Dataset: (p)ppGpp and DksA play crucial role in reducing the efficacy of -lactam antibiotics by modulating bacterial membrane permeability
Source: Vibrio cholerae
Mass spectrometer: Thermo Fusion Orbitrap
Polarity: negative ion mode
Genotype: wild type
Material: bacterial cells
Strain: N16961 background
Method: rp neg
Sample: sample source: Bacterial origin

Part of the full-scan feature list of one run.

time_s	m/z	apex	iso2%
588	558.9827	2.9e4	-
588	506.9889	2.8e4	-
588	575.0144	2.8e4	-
588	595.0385	2.7e4	-
588	538.9956	2.7e4	-
588	528.9918	2.7e4	-
588	559.0016	2.5e4	-
588	562.9955	2.4e4	-
588	583.0192	2.1e4	-
588	556.9866	2.0e4	-
588	733.0294	2.0e4	-
588	612.9931	1.8e4	-
588	614.9891	1.7e4	-
588	603.0451	1.6e4	-
588	524.9804	1.5e4	-
588	527.0313	1.4e4	-
588	672.9920	1.3e4	-
588	704.9984	1.3e4	-
588	535.0377	1.2e4	-
590	701.0231	3.0e4	-
590	430.9953	3.0e4	-
590	513.0175	2.9e4	-
590	526.9952	2.8e4	-
590	500.9795	2.6e4	-
590	557.0046	2.5e4	-
590	563.0147	2.4e4	-
590	560.9980	2.3e4	-
590	715.0388	2.2e4	-
590	593.0054	2.2e4	-
590	523.0193	2.1e4	-
590	659.0145	2.0e4	-
590	576.9923	1.9e4	-
590	599.0334	1.9e4	-
590	515.0311	1.8e4	-
590	571.0387	1.7e4	-
590	607.0386	1.6e4	-
590	623.0140	1.6e4	-
590	673.0302	1.5e4	-
590	621.0162	1.5e4	-
590	228.9906	1.4e4	-
590	605.0229	1.4e4	-
592	532.9858	2.9e4	-
592	249.1531	2.7e4	-
592	499.0024	2.6e4	-
592	533.0221	2.5e4	-
592	571.0195	2.5e4	-
592	488.9795	2.3e4	-
592	494.9887	2.3e4	-
592	462.9824	2.1e4	-
592	545.0241	2.0e4	-
592	661.0108	2.0e4	-
592	719.0137	1.9e4	-
592	580.9870	1.9e4	-
592	553.0286	1.8e4	-
592	542.9892	1.7e4	-
592	570.9833	1.7e4	-
592	640.9863	1.4e4	-
592	555.0263	1.3e4	-
592	709.0484	1.2e4	-
593	504.9912	3.2e4	-
593	543.0074	3.0e4	-
593	548.9988	2.8e4	-
593	358.9749	2.7e4	-
593	541.0106	2.6e4	-
593	571.0020	2.3e4	-
593	448.9863	2.3e4	-
593	539.0139	2.2e4	-
593	581.0054	2.2e4	-
593	621.0357	1.8e4	-
593	667.0014	1.8e4	-
593	512.9794	1.5e4	-
593	547.0378	1.4e4	-
593	639.0067	1.3e4	-
595	472.9843	3.2e4	-
595	484.9845	2.9e4	-
595	634.9948	2.7e4	-
595	512.9983	2.7e4	-
595	492.9916	2.7e4	-
595	602.9888	2.1e4	-
595	601.0100	2.0e4	-
595	544.9861	2.0e4	-
595	695.0325	2.0e4	-
595	603.0254	1.8e4	-
595	582.9832	1.8e4	-
595	620.9986	1.7e4	-
595	598.9959	1.7e4	-
595	619.0009	1.7e4	-
595	578.9887	1.6e4	-
595	631.0397	1.5e4	-
595	655.0200	1.4e4	-
595	677.0240	1.2e4	-
595	653.0422	1.2e4	-
597	519.0073	2.7e4	-
597	589.0104	2.5e4	-
597	629.0046	2.4e4	-
597	565.0284	1.9e4	-
597	483.2730	1.7e4	-
597	610.9956	1.3e4	-
599	524.9980	2.9e4	-
599	639.0269	1.7e4	-
